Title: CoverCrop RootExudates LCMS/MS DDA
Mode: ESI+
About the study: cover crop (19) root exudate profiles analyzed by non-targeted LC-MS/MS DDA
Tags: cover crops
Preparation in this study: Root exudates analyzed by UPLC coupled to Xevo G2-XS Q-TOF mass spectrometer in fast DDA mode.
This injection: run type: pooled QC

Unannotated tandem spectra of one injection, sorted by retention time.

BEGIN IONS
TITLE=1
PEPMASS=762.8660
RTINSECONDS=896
59.0505 32
133.0880 100
215.1371 26
297.0935 29
300.2013 26
327.1870 45
357.0844 37
369.3735 37
374.0840 28
383.2386 46
409.2637 58
409.7674 28
445.1316 38
449.9944 41
458.8175 49
481.0922 43
509.7381 34
526.8629 57
540.8198 53
582.8921 29
603.4211 33
612.5233 38
640.9145 45
696.5049 33
705.1168 32
714.7933 26
717.5937 64
744.4844 37
END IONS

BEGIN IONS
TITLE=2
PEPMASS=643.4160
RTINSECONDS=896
116.0639 100
133.0895 36
197.1655 28
267.1620 24
323.6714 22
372.2146 22
392.0356 23
393.2533 22
399.3712 22
423.3942 23
545.4213 65
577.8724 25
602.5699 35
603.4645 23
626.6724 25
632.4048 22
END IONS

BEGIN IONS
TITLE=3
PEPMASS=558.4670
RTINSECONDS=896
154.0632 13
357.0928 20
387.0660 14
398.2841 12
415.2625 16
433.9642 16
476.9785 12
515.3918 18
523.4675 13
534.9754 12
541.0020 14
558.4684 100
END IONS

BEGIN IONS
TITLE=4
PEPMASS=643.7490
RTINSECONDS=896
133.0901 100
222.0835 29
271.3329 49
274.9351 49
335.2375 54
389.0105 72
426.4292 37
486.9263 79
496.0286 29
508.2942 29
570.3991 46
603.4508 26
END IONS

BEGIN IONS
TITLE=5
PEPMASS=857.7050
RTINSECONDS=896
143.9908 19
199.0046 14
235.1515 19
243.1789 14
247.1294 19
344.9170 88
445.0466 15
455.0450 16
465.3180 17
601.4636 28
621.4335 59
636.9059 22
678.1274 18
696.6960 20
711.8138 14
745.3005 100
749.5946 18
751.9796 17
782.6938 14
819.5493 14
820.7934 29
851.5284 16
857.7142 57
END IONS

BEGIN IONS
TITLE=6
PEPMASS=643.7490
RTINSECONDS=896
97.0991 45
115.0655 45
124.0849 70
133.0827 48
166.0999 50
289.0949 41
353.0471 41
446.0127 100
463.2911 45
509.2849 93
516.1747 55
521.9549 55
558.5013 64
599.5729 45
602.3925 66
END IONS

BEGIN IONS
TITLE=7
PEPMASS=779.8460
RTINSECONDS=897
173.1560 12
217.1435 11
219.0242 8
314.7450 10
339.1423 8
342.2993 11
391.0390 9
403.3794 12
413.3051 55
450.3542 10
451.2445 9
538.0023 11
538.3179 10
613.1712 11
672.9654 9
677.9095 20
737.4875 9
746.7793 8
750.8422 9
779.8540 100
END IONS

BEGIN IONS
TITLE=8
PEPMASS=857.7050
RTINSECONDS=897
214.1288 33
285.1577 38
531.0302 41
708.9250 44
714.5694 36
739.5231 49
776.9893 39
779.7543 30
808.5499 57
817.1556 100
853.5670 31
END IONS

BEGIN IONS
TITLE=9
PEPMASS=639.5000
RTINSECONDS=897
232.0940 64
313.1943 100
333.1972 64
442.1380 68
595.4396 90
END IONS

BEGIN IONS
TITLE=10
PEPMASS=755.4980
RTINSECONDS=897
117.0875 7
313.1214 9
389.2509 16
401.2172 9
403.2357 14
423.2428 8
427.1744 8
506.3550 7
515.2936 8
547.3196 7
593.8680 9
610.9503 9
622.4219 7
640.4401 8
671.4097 7
712.8521 11
725.4307 7
740.2759 8
752.0372 9
755.5024 100
END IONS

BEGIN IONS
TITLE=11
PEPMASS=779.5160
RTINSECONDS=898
77.0381 9
297.1835 12
307.1930 20
462.4163 12
478.0577 9
567.3190 11
593.3824 41
619.0710 9
691.1328 16
694.6222 9
731.1625 20
779.5145 100
END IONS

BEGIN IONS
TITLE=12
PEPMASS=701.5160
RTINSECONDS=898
54.0456 18
157.1043 15
210.1302 20
226.2336 13
315.1631 25
325.8244 11
372.0435 11
428.3150 15
460.2750 12
503.3026 16
505.3273 11
519.5676 11
571.5043 11
642.5920 11
646.3698 13
656.3992 11
701.5169 100
END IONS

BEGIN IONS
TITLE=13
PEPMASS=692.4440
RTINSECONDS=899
95.0903 26
100.1162 32
255.2249 17
301.0821 17
318.9026 21
438.3267 17
494.0006 20
554.8570 16
560.4891 100
621.5428 17
652.5050 15
END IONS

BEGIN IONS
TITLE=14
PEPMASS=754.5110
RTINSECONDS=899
117.0868 43
162.0662 71
173.1519 41
251.1815 61
267.8453 43
307.2606 39
361.0471 43
439.7849 94
465.1222 71
494.3511 39
623.5332 61
677.9242 63
691.4515 37
700.9818 43
713.5778 100
718.3896 73
732.2540 53
746.0504 59
END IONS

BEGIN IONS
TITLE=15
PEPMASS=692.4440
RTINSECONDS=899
167.9232 46
177.1348 100
283.2640 41
285.1128 43
332.2047 72
465.2920 83
551.5526 39
608.1299 52
625.0994 39
625.3998 54
647.6042 43
652.5153 39
END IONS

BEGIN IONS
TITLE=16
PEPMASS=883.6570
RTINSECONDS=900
263.1549 5
655.3757 4
663.4562 4
764.4561 5
765.7627 8
838.4147 8
860.6267 6
883.6525 100
END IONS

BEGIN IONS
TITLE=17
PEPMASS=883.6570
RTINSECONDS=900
117.0923 10
127.0828 6
175.1318 5
222.1543 7
231.1614 5
562.0958 11
627.1702 10
629.0771 6
650.3721 7
843.2093 5
848.7345 13
850.7580 8
869.2445 6
883.6677 100
END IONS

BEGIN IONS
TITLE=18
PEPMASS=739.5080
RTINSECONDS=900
186.1260 65
218.1450 74
228.0465 100
279.0410 68
341.0288 58
380.7349 61
495.4447 58
529.8010 61
534.2523 81
556.3036 58
622.4358 94
629.0991 58
630.1292 61
645.1119 84
694.4353 58
711.8196 81
739.5034 90
END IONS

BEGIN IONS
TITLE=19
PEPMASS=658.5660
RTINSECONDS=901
133.0830 42
133.0888 60
159.0582 51
195.2387 47
231.0945 44
265.2166 58
301.2179 53
320.2366 53
329.1543 40
403.0601 53
459.2598 42
459.2739 93
459.2946 47
474.0401 100
507.1231 44
601.5492 40
647.2858 58
END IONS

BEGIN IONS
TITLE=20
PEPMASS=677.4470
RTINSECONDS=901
331.7230 5
407.1327 6
408.3784 5
430.2801 5
438.6951 13
499.3156 5
519.3487 15
536.3469 5
549.7805 6
579.3558 6
599.7848 5
611.0594 10
611.5380 5
619.3977 6
622.4135 5
635.9358 18
646.6689 6
677.4417 100
END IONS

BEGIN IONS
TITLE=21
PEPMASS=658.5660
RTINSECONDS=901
117.0971 50
133.0862 59
222.1407 33
241.0873 32
315.2231 32
320.2604 33
335.2361 39
407.2957 33
410.7335 30
418.2446 65
421.3242 27
459.2766 52
467.2237 39
505.3304 27
536.6818 27
573.5338 30
582.3784 33
585.3012 52
607.2928 100
608.4081 64
613.5131 64
617.1568 29
622.5302 42
642.4070 32
END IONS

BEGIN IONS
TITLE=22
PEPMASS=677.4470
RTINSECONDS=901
190.0930 4
247.8343 7
393.2065 4
401.3101 4
429.5050 7
478.9185 4
511.2532 3
562.1664 4
631.4587 3
648.7665 5
650.4661 4
677.4551 100
END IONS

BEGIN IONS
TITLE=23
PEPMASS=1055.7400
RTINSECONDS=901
281.0559 38
446.1147 35
457.2701 38
608.4954 100
795.5496 79
805.5274 44
843.5680 40
915.7817 37
957.9573 37
1055.7506 96
END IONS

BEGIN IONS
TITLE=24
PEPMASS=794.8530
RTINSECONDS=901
302.9185 55
308.1621 66
325.0247 47
507.4367 53
634.8425 47
670.9572 47
727.5167 50
735.4756 53
759.5835 50
759.6981 47
768.4812 100
END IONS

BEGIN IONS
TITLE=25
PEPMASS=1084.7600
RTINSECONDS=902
337.1452 7
838.5602 11
853.4910 9
954.0535 6
963.9424 8
1051.1665 6
1084.7644 100
END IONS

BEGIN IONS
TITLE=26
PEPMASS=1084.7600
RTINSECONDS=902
589.4964 7
614.8378 10
688.1675 20
904.1846 15
1003.9649 23
1079.6503 18
1080.1213 8
1084.7448 100
END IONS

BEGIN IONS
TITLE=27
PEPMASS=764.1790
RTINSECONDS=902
156.0714 29
190.9100 29
225.1434 50
307.0322 27
369.3870 29
371.0948 30
469.3046 39
495.3363 100
503.3232 36
510.3277 30
512.3071 29
595.3124 50
645.4610 30
661.4009 29
682.9666 27
705.4957 30
711.6754 38
718.2790 32
722.7886 30
724.5760 50
737.4196 27
738.4979 36
751.1734 33
END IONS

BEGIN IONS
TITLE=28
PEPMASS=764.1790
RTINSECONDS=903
171.1350 4
223.0752 4
306.2465 4
355.0705 8
356.0585 5
357.0648 4
371.2446 4
381.2220 5
407.3258 5
452.9078 3
468.8012 4
476.4628 4
498.7653 6
504.3067 3
525.8520 4
575.4730 3
619.3943 4
629.3771 5
701.4693 5
708.1680 4
715.9703 4
719.5408 4
759.1209 4
764.1716 100
END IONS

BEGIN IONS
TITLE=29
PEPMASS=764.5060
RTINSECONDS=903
59.0488 3
101.0665 2
133.0947 10
206.1321 2
274.0999 2
373.0863 3
391.0466 2
429.8387 3
438.7195 5
438.7860 3
446.1112 2
452.0461 2
566.5742 2
639.5968 4
640.9505 3
682.9542 3
703.5031 2
719.4684 2
722.4000 5
747.8363 2
760.8090 3
761.8138 3
764.5158 100
END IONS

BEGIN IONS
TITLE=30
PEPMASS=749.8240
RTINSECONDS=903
231.1127 12
349.2489 13
367.3649 12
369.2132 13
379.1941 12
443.0936 12
581.1312 17
667.4044 14
669.5906 12
676.4587 12
681.2396 16
705.4770 16
725.4643 13
733.4783 14
749.8285 100
END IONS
